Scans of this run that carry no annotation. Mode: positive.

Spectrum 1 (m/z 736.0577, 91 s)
{"mz_array": [115.0364, 131.0010, 149.0166, 167.0227, 377.0152, 602.0222, 622.0284, 623.0334, 644.0137, 645.0121], "intensity_array": [141, 234, 49, 43, 110, 70, 483, 108, 999, 141]}

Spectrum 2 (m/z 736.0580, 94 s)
{"mz_array": [115.0359, 131.0013, 149.0118, 377.0201, 602.0106, 622.0264, 623.0264, 641.0024, 644.0103, 645.0140, 646.0035], "intensity_array": [56, 233, 55, 78, 35, 310, 38, 36, 999, 137, 32]}

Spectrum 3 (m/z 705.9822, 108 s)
{"mz_array": [582.0109, 602.0190, 644.0124, 645.0082, 705.9827], "intensity_array": [42, 103, 999, 87, 142]}

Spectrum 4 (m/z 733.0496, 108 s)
{"mz_array": [115.0374, 130.9999, 149.0102, 377.0148, 602.0391, 622.0317, 644.0089, 645.0159], "intensity_array": [103, 124, 113, 173, 54, 498, 999, 106]}

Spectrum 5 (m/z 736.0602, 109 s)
{"mz_array": [115.0354, 131.0023, 149.0111, 377.0155, 602.0346, 622.0289, 623.0355, 644.0116, 645.0144, 646.0193], "intensity_array": [114, 306, 135, 178, 42, 413, 128, 999, 135, 49]}

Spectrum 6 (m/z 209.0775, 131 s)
{"mz_array": [84.9613, 92.0504, 106.0654, 116.0494, 134.0606, 135.0645, 144.0446, 145.0462, 148.0382, 162.0551, 163.0572], "intensity_array": [35, 41, 20, 149, 163, 24, 423, 37, 69, 999, 169]}

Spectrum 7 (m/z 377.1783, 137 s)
{"mz_array": [131.0005, 147.0467, 152.0797, 182.0809, 184.0408, 201.0739, 206.9967, 359.1740, 360.1915, 361.1931, 375.1616, 377.1773], "intensity_array": [25, 20, 20, 21, 24, 23, 29, 20, 42, 29, 29, 999]}

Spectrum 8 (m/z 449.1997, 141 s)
{"mz_array": [140.0686, 155.0684, 213.0719, 214.0786, 245.1010, 315.1465, 331.1719, 375.1631, 379.1419, 379.1956, 431.1840, 446.2204, 447.1750, 449.1993], "intensity_array": [14, 11, 101, 14, 25, 14, 11, 21, 10, 12, 24, 13, 18, 999]}

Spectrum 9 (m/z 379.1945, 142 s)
{"mz_array": [110.0708, 115.9575, 130.9995, 135.1160, 160.0757, 163.0875, 274.9384, 363.1531, 377.1825, 379.1941], "intensity_array": [41, 46, 69, 70, 71, 48, 41, 42, 180, 999]}

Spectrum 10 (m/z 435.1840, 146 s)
{"mz_array": [195.1163, 202.1070, 287.1120, 361.1455, 432.2056, 433.2050, 435.1843], "intensity_array": [20, 37, 28, 70, 20, 999, 627]}

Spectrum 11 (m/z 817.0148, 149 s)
{"mz_array": [221.0187, 223.0163, 238.9852, 240.9821, 419.0036, 420.0080, 421.0008, 422.0049, 422.9994, 424.0011], "intensity_array": [120, 32, 110, 72, 999, 139, 890, 127, 200, 31]}

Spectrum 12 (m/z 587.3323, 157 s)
{"mz_array": [89.0605, 99.0445, 111.0453, 133.0880, 155.0724, 177.1131, 526.2958, 527.2973, 558.0207, 583.3015, 584.3022, 585.2983], "intensity_array": [40, 20, 25, 88, 48, 26, 116, 20, 34, 59, 999, 714]}
